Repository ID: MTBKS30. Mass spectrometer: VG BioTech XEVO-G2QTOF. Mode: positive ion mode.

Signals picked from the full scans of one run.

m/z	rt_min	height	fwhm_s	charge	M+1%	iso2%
157.014	2.01	4.9e2	2	-	-	-
476.127	2.01	5.5e2	1	-	-	-
186.955	2.01	4.2e2	1	-	-	-
605.238	2.01	3.6e2	1	-	-	-
147.031	2.02	3.7e2	1	-	-	-
141.959	2.02	5.0e2	2	-	-	-
124.040	2.02	4.1e2	1	-	-	-
259.078	2.03	4.2e2	2	-	-	-
163.086	2.03	1.1e3	3	-	-	-
605.231	2.04	4.3e2	1	-	-	-
152.079	2.05	1.1e3	3	-	-	-
306.100	2.05	8.1e2	2	-	-	-
145.050	2.05	4.2e2	1	-	-	-
233.982	2.05	3.8e2	1	-	-	-
605.247	2.05	3.7e2	1	-	-	-
147.031	2.05	4.5e2	1	-	-	-
229.107	2.05	3.9e2	1	-	-	-
147.028	2.06	3.9e2	1	-	-	-
291.087	2.06	4.8e2	1	-	-	-
318.041	2.06	4.2e2	3	-	-	-
120.081	2.06	6.8e2	4	-	-	-
145.048	2.06	5.2e2	3	-	-	-
127.038	2.06	4.5e2	3	-	-	-
476.120	2.06	9.6e2	2	1	19	-
186.954	2.07	3.7e2	0	-	-	-
432.217	2.07	6.7e2	2	-	-	-
432.225	2.08	7.6e2	2	-	-	-
318.038	2.08	4.7e2	3	-	-	-
202.954	2.08	4.6e2	3	-	-	-
308.091	2.09	4.6e2	5	-	-	-
476.126	2.09	5.5e2	2	-	-	-
209.046	2.12	7.0e2	2	-	-	-
181.050	2.12	4.0e2	2	-	-	-
271.075	2.12	1.0e3	4	-	-	-
606.232	2.12	6.9e2	3	-	-	-
120.077	2.12	3.9e2	1	-	-	-
202.951	2.12	5.5e2	3	-	-	-
141.960	2.13	4.3e2	1	-	-	-
286.140	2.13	4.7e2	1	-	-	-
148.060	2.13	3.8e2	3	-	-	-
293.118	2.14	6.7e2	2	-	-	-
150.073	2.14	5.0e2	3	-	-	-
139.039	2.14	4.3e2	2	-	-	-
311.127	2.15	7.0e2	3	-	-	-
88.112	2.15	4.3e2	2	-	-	-
356.111	2.15	4.5e2	1	-	-	-
371.102	2.15	3.7e2	1	-	-	-
467.049	2.16	7.2e2	5	-	-	-
293.113	2.16	5.5e2	3	-	-	-
426.023	2.16	5.4e2	3	1	34	-
271.073	2.16	5.5e2	1	-	-	-
390.138	2.16	4.1e2	1	-	-	-
370.246	2.16	4.0e2	2	1	36	-
345.144	2.16	6.8e2	3	-	-	-
388.127	2.16	3.6e2	1	-	-	-
139.038	2.17	5.6e2	4	1	19	-
321.100	2.17	3.7e2	1	-	-	-
409.053	2.17	6.0e2	3	-	-	-
467.055	2.18	6.5e2	1	-	-	-
353.086	2.18	6.0e2	3	1	36	-
321.095	2.18	6.8e2	2	-	-	-
373.112	2.18	6.0e2	2	-	-	-
139.002	2.18	4.5e2	3	-	-	-
328.197	2.18	3.8e2	3	-	-	-
308.091	2.19	3.7e2	1	-	-	-
157.049	2.19	4.5e2	3	-	-	-
253.150	2.19	4.6e2	1	-	-	-
147.064	2.19	4.3e2	1	-	-	-
443.159	2.19	4.2e2	2	-	-	-
259.131	2.19	3.7e2	1	-	-	-
181.047	2.19	3.7e2	3	-	-	-
253.141	2.20	5.2e2	1	-	-	-
202.951	2.20	4.7e2	3	-	-	-
249.124	2.20	5.8e2	0	-	-	-
181.050	2.20	4.6e2	2	-	-	-
147.066	2.20	3.6e2	1	-	-	-
157.051	2.21	5.0e2	1	-	-	-
247.128	2.21	6.3e2	2	-	-	-
234.112	2.21	1.1e3	2	-	-	-
129.055	2.22	3.6e2	1	-	-	-
111.019	2.23	3.8e2	1	-	-	-
427.207	2.23	9.8e2	3	1	24	-
249.124	2.23	7.5e2	1	-	-	-
249.122	2.23	6.6e2	2	-	-	-
411.071	2.23	5.6e2	2	-	-	-
373.112	2.24	5.4e2	2	-	-	-
234.115	2.25	4.9e2	1	-	-	-
138.054	2.25	9.8e2	2	-	-	-
202.951	2.25	4.5e2	3	-	-	-
186.955	2.25	4.1e2	2	-	-	-
605.249	2.25	4.1e2	1	-	-	-
605.236	2.26	7.6e2	2	1	23	-
411.065	2.26	4.5e2	2	-	-	-
209.095	2.26	5.7e2	1	-	-	-
220.118	2.27	5.2e2	2	-	-	-
209.091	2.27	7.4e2	3	-	-	-
538.191	2.27	6.3e2	3	1	41	-
168.088	2.28	4.4e2	1	-	-	-
141.957	2.28	4.1e2	1	-	-	-
107.048	2.28	4.0e2	1	-	-	-
121.064	2.28	9.8e2	2	-	-	-
355.100	2.28	8.2e2	1	-	-	-
103.054	2.28	7.2e2	3	-	-	-
202.947	2.28	4.2e2	1	-	-	-
427.210	2.28	3.7e2	1	-	-	-
192.065	2.28	6.1e2	3	-	-	-
542.216	2.28	4.4e2	0	-	-	-
138.091	2.29	7.2e2	3	-	-	-
361.138	2.29	7.7e2	3	-	-	-
355.103	2.29	4.2e2	1	-	-	-
542.221	2.30	4.7e2	2	-	-	-
135.570	2.30	4.5e2	1	-	-	-
202.952	2.31	6.4e2	3	-	-	-
542.230	2.31	3.8e2	1	-	-	-
169.977	2.31	4.0e2	2	-	-	-
197.081	2.31	6.9e2	3	-	-	-
237.086	2.31	4.4e2	2	-	-	-
128.950	2.33	6.2e2	2	-	-	-
158.000	2.33	3.7e2	5	-	-	-
111.024	2.33	3.8e2	0	-	-	-
168.067	2.33	6.6e2	1	-	-	-
197.078	2.34	3.9e2	2	-	-	-
210.112	2.34	5.4e2	2	-	-	-
171.147	2.34	3.7e2	1	-	-	-
483.202	2.36	8.4e2	1	-	-	-
483.184	2.36	4.1e2	1	-	-	-
158.002	2.37	4.2e2	4	-	-	-
606.235	2.37	4.4e2	2	-	-	-
483.197	2.38	9.8e2	2	-	-	-
605.243	2.38	7.8e2	2	-	-	-
169.977	2.38	4.5e2	5	-	-	-
606.227	2.38	3.6e2	2	1	43	-
359.091	2.38	4.7e2	2	-	-	-
130.969	2.38	4.6e2	1	-	-	-
141.959	2.38	5.9e2	1	-	-	-
111.020	2.38	5.5e2	1	-	-	-
385.113	2.38	7.7e2	2	-	-	-
153.053	2.39	3.7e2	1	-	-	-
483.190	2.39	5.0e2	1	-	-	-
371.098	2.39	4.2e2	1	-	-	-
202.948	2.39	4.9e2	1	-	-	-
175.061	2.39	3.7e2	1	-	-	-
113.964	2.40	3.6e2	1	-	-	-
130.966	2.40	8.4e2	10	-	-	-
411.072	2.40	5.5e2	2	-	-	-
157.053	2.40	4.4e2	2	-	-	-
221.130	2.40	3.9e2	1	-	-	-
186.955	2.40	3.8e2	4	-	-	-
153.053	2.41	4.4e2	5	-	-	-
171.067	2.41	3.9e2	1	-	-	-
171.064	2.41	4.4e2	2	-	-	-
139.038	2.41	5.4e2	4	-	-	-
411.063	2.41	3.9e2	1	-	-	-
184.099	2.42	5.6e2	1	-	-	-
175.061	2.42	5.4e2	1	-	-	-
110.021	2.42	5.4e2	0	-	-	-
202.951	2.42	5.2e2	3	-	-	-
129.016	2.42	5.1e2	1	-	-	-
184.095	2.42	5.0e2	1	-	-	-
258.072	2.42	4.4e2	1	-	-	-
250.131	2.42	7.8e2	3	-	-	-
153.055	2.42	4.0e2	2	-	-	-
110.018	2.42	3.6e2	1	-	-	-
202.109	2.44	9.2e2	1	-	-	-
141.957	2.44	4.2e2	3	-	-	-
235.113	2.44	4.2e2	1	-	-	-
517.153	2.45	6.0e2	2	-	-	-
155.033	2.45	4.8e2	2	-	-	-
373.113	2.45	9.8e2	2	-	-	-
193.070	2.45	7.7e2	5	-	-	-
157.050	2.45	6.2e2	2	-	-	-
371.097	2.45	9.3e2	2	-	-	-
606.239	2.46	5.7e2	1	-	-	-
411.066	2.46	3.8e2	1	-	-	-
175.058	2.46	5.2e2	5	-	-	-
129.020	2.46	4.2e2	1	-	-	-
203.139	2.47	4.7e2	1	-	-	-
139.002	2.47	4.0e2	2	-	-	-
129.054	2.47	3.6e2	1	-	-	-
158.081	2.47	1.1e3	3	-	-	-
337.092	2.48	5.2e2	1	-	-	-
202.950	2.48	5.1e2	3	-	-	-
169.976	2.48	4.7e2	3	-	-	-
129.017	2.48	5.6e2	2	-	-	-
373.107	2.48	3.6e2	1	-	-	-
186.957	2.48	4.1e2	4	-	-	-
371.094	2.49	5.4e2	1	-	-	-
110.020	2.49	4.6e2	3	-	-	-
605.253	2.49	4.6e2	1	-	-	-
147.041	2.49	3.6e2	1	-	-	-
193.072	2.49	3.8e2	2	-	-	-
236.142	2.50	3.8e2	1	-	-	-
186.953	2.52	3.8e2	2	-	-	-
129.018	2.52	5.7e2	5	-	-	-
236.146	2.52	3.8e2	1	-	-	-
130.966	2.52	6.6e2	2	-	-	-
128.950	2.52	5.4e2	6	-	-	-
111.019	2.54	4.5e2	2	-	-	-
169.978	2.55	5.9e2	1	-	-	-
186.957	2.55	4.1e2	1	-	-	-
202.951	2.55	4.9e2	2	-	-	-
213.074	2.56	4.7e2	3	-	-	-
413.084	2.56	4.8e2	1	-	-	-
177.054	2.56	3.9e2	1	-	-	-
207.048	2.56	6.4e2	1	-	-	-
163.041	2.57	3.8e2	1	-	-	-
139.038	2.58	4.9e2	3	-	-	-
213.078	2.58	4.8e2	2	-	-	-
251.143	2.59	5.7e2	1	-	-	-
342.213	2.59	7.1e2	3	-	-	-
168.066	2.59	6.4e2	3	-	-	-
153.051	2.59	5.0e2	1	-	-	-
135.101	2.60	6.0e2	3	-	-	-
202.950	2.60	3.9e2	1	-	-	-
202.952	2.63	3.8e2	2	-	-	-
181.049	2.64	4.4e2	2	-	-	-
518.127	2.65	3.9e2	1	-	-	-
736.148	2.65	5.9e2	1	-	-	-
727.211	2.65	4.7e2	1	-	-	-
224.126	2.65	4.2e2	1	-	-	-
726.216	2.65	3.8e2	1	-	-	-
735.659	2.66	6.1e2	1	1	68	-
137.059	2.66	1.1e3	2	1	11	-
804.140	2.66	5.5e2	2	-	-	-
726.239	2.66	4.5e2	1	-	-	-
723.186	2.66	4.4e2	1	-	-	-
1416.374	2.66	4.7e2	2	-	-	-
712.209	2.66	4.5e2	1	-	-	-
354.115	2.67	4.0e2	1	-	-	-
745.144	2.67	5.6e2	1	-	-	-
1089.250	2.67	3.6e2	1	2	110	-
142.086	2.67	9.5e2	3	-	-	-
224.130	2.67	4.5e2	2	-	-	-
1417.377	2.67	1.1e3	2	1	74	-
323.056	2.67	7.7e2	2	-	-	-
342.068	2.67	4.2e2	2	-	-	-
763.112	2.67	3.7e2	1	-	-	-
736.155	2.68	8.1e2	2	2	60	-
519.149	2.68	4.2e2	1	-	-	-
724.213	2.68	4.1e2	2	1	54	-
243.142	2.68	4.1e2	1	-	-	-
267.161	2.68	7.1e2	2	-	-	-
1415.370	2.68	5.4e2	3	-	-	-
178.059	2.68	4.3e2	2	-	-	-
804.129	2.68	3.8e2	1	1	58	-
202.952	2.68	3.7e2	1	-	-	-
735.656	2.68	6.4e2	1	-	-	-
726.225	2.68	4.5e2	0	1	44	-
223.133	2.68	7.6e2	2	-	-	-
745.133	2.68	4.1e2	3	-	-	-
971.329	2.69	3.6e2	3	-	-	-
1415.392	2.69	4.4e2	1	-	-	-
110.019	2.69	4.5e2	2	-	-	-
323.063	2.69	4.2e2	1	-	-	-
659.160	2.69	3.9e2	1	-	-	-
723.187	2.69	4.3e2	2	-	-	-
803.156	2.70	3.6e2	2	-	-	-
158.003	2.70	3.9e2	5	-	-	-
248.128	2.70	9.9e2	4	1	20	-
448.190	2.70	8.7e2	1	1	22	-
803.128	2.71	9.2e2	2	-	-	-
323.054	2.71	3.8e2	2	-	-	-
499.116	2.71	8.2e2	1	-	-	-
726.223	2.72	4.4e2	1	-	-	-
235.142	2.72	4.3e2	2	-	-	-
202.949	2.72	3.9e2	1	-	-	-
518.143	2.72	3.7e2	1	-	-	-
287.113	2.73	9.9e2	1	-	-	-
169.977	2.73	3.6e2	1	-	-	-
762.104	2.74	4.6e2	2	-	-	-
251.138	2.74	3.8e2	1	-	-	-
141.958	2.74	4.8e2	2	-	-	-
186.955	2.74	3.8e2	1	-	-	-
747.156	2.75	1.0e3	1	-	-	-
619.250	2.75	3.9e2	2	-	-	-
518.149	2.75	4.9e2	1	-	-	-
289.113	2.75	7.6e2	3	-	-	-
693.202	2.75	3.8e2	1	-	-	-
726.214	2.75	4.8e2	1	-	-	-
736.154	2.75	4.6e2	3	1	60	-
128.950	2.75	3.8e2	4	-	-	-
266.162	2.75	4.4e2	1	-	-	-
166.088	2.75	4.6e2	1	-	-	-
129.020	2.75	4.5e2	1	-	-	-
447.113	2.75	3.6e2	2	-	-	-
448.198	2.76	5.9e2	1	1	28	-
809.121	2.76	3.9e2	1	-	-	-
402.574	2.76	8.3e2	3	-	-	-
747.168	2.76	7.0e2	1	-	-	-
736.656	2.76	4.8e2	2	2	49	-
747.150	2.76	9.9e2	3	-	-	-
273.060	2.76	9.4e2	4	-	-	-
803.149	2.76	5.0e2	2	-	-	-
251.135	2.76	3.9e2	2	-	-	-
808.120	2.76	9.2e2	4	-	-	-
726.224	2.77	1.0e3	1	-	-	-
403.075	2.77	4.2e2	1	2	61	-
763.115	2.77	3.8e2	3	-	-	-
499.130	2.77	6.0e2	1	-	-	-
748.155	2.77	5.7e2	1	-	-	-
803.132	2.77	7.1e2	1	-	-	-
518.137	2.78	9.3e2	3	-	-	-
727.203	2.78	6.8e2	2	-	-	-
726.209	2.78	5.0e2	1	-	-	-
913.300	2.78	4.7e2	1	-	-	-
723.181	2.78	4.0e2	2	-	-	-
692.167	2.79	3.7e2	1	-	-	-
515.113	2.79	1.1e3	0	1	27	-
287.113	2.79	4.4e2	1	-	-	-
808.107	2.79	5.8e2	1	-	-	-
518.142	2.79	7.0e2	0	-	-	-
708.203	2.79	4.8e2	1	-	-	-
487.121	2.79	4.8e2	2	-	-	-
181.051	2.79	3.6e2	1	-	-	-
911.267	2.79	6.1e2	2	-	-	-
727.221	2.79	4.7e2	1	-	-	-
351.141	2.80	4.0e2	3	-	-	-
914.284	2.80	6.9e2	1	-	-	-
242.175	2.80	6.4e2	2	-	-	-
566.244	2.80	3.9e2	2	-	-	-
159.093	2.80	3.7e2	2	-	-	-
911.278	2.81	7.1e2	1	1	41	-
443.229	2.81	4.4e2	1	-	-	-
660.170	2.81	5.8e2	4	-	-	-
565.238	2.81	9.8e2	2	-	-	-
914.271	2.81	4.3e2	1	-	-	-
130.966	2.82	4.9e2	4	-	-	-
747.141	2.82	4.7e2	1	-	-	-
692.178	2.82	6.8e2	1	-	-	-
747.164	2.82	4.4e2	1	-	-	-
344.112	2.82	4.3e2	2	-	-	-
353.088	2.82	3.7e2	1	-	-	-
146.061	2.82	6.9e2	1	-	-	-
914.298	2.82	6.0e2	2	-	-	-
499.135	2.82	5.0e2	1	-	-	-
487.123	2.82	6.5e2	1	-	-	-
726.230	2.82	5.0e2	1	-	-	-
516.132	2.82	4.2e2	1	-	-	-
517.151	2.83	7.1e2	1	-	-	-
413.142	2.83	4.8e2	2	-	-	-
265.151	2.83	4.4e2	1	-	-	-
723.173	2.83	4.2e2	1	1	54	-
513.105	2.83	3.6e2	1	-	-	-
454.172	2.83	5.2e2	3	-	-	-
137.059	2.83	4.9e2	2	-	-	-
273.057	2.83	6.4e2	1	-	-	-
356.106	2.83	3.8e2	1	-	-	-
139.038	2.84	4.6e2	1	-	-	-
402.575	2.84	4.6e2	2	-	-	-
327.108	2.84	4.3e2	2	-	-	-
1416.376	2.84	3.8e2	1	-	-	-
341.087	2.84	1.0e3	1	-	-	-
157.050	2.84	4.1e2	1	-	-	-
1090.751	2.84	4.0e2	1	-	-	-
337.092	2.84	8.6e2	3	-	-	-
706.175	2.84	5.7e2	2	-	-	-
382.065	2.84	4.6e2	1	1	28	-
341.069	2.84	4.6e2	3	-	-	-
748.154	2.84	3.8e2	1	-	-	-
735.657	2.84	6.3e2	2	-	-	-
660.169	2.84	5.9e2	2	-	-	-
345.133	2.84	5.3e2	4	-	-	-
1417.427	2.85	6.9e2	1	-	-	-
353.085	2.85	5.7e2	1	-	-	-
327.114	2.85	5.1e2	1	-	-	-
747.136	2.85	5.4e2	1	-	-	-
518.137	2.85	6.3e2	5	-	-	-
182.986	2.85	3.9e2	2	-	-	-
454.166	2.85	5.1e2	1	1	27	-
137.060	2.85	4.8e2	1	-	-	-
157.048	2.85	3.7e2	1	-	-	-
190.086	2.85	5.0e2	4	-	-	-
341.060	2.85	4.3e2	1	-	-	-
356.114	2.85	4.0e2	1	-	-	-
736.162	2.86	8.5e2	1	2	76	-
344.113	2.86	6.5e2	2	-	-	-
724.205	2.86	4.0e2	2	-	-	-
737.150	2.86	3.7e2	1	-	-	-
726.207	2.86	5.8e2	1	-	-	-
327.107	2.86	4.2e2	1	-	-	-
1413.364	2.86	3.7e2	1	-	-	-
659.168	2.86	4.6e2	2	-	-	-
279.176	2.86	3.8e2	1	-	-	-
469.112	2.87	6.0e2	4	-	-	-
723.180	2.87	5.5e2	3	-	-	-
735.645	2.87	5.5e2	2	-	-	-
402.575	2.87	5.0e2	2	-	-	-
803.126	2.87	4.7e2	1	-	-	-
1089.739	2.87	3.9e2	2	2	139	-
1415.348	2.87	1.0e3	2	1	58	-
706.187	2.87	5.7e2	1	-	-	-
341.093	2.87	3.7e2	1	-	-	-
341.083	2.87	3.7e2	1	-	-	-
1089.248	2.87	3.6e2	1	2	112	-
726.222	2.87	8.4e2	4	-	-	-
693.203	2.87	8.1e2	3	-	-	-
344.109	2.87	5.2e2	2	-	-	-
382.060	2.87	6.5e2	1	-	-	-
279.169	2.87	5.5e2	1	1	18	-
499.126	2.87	1.0e3	2	-	-	-
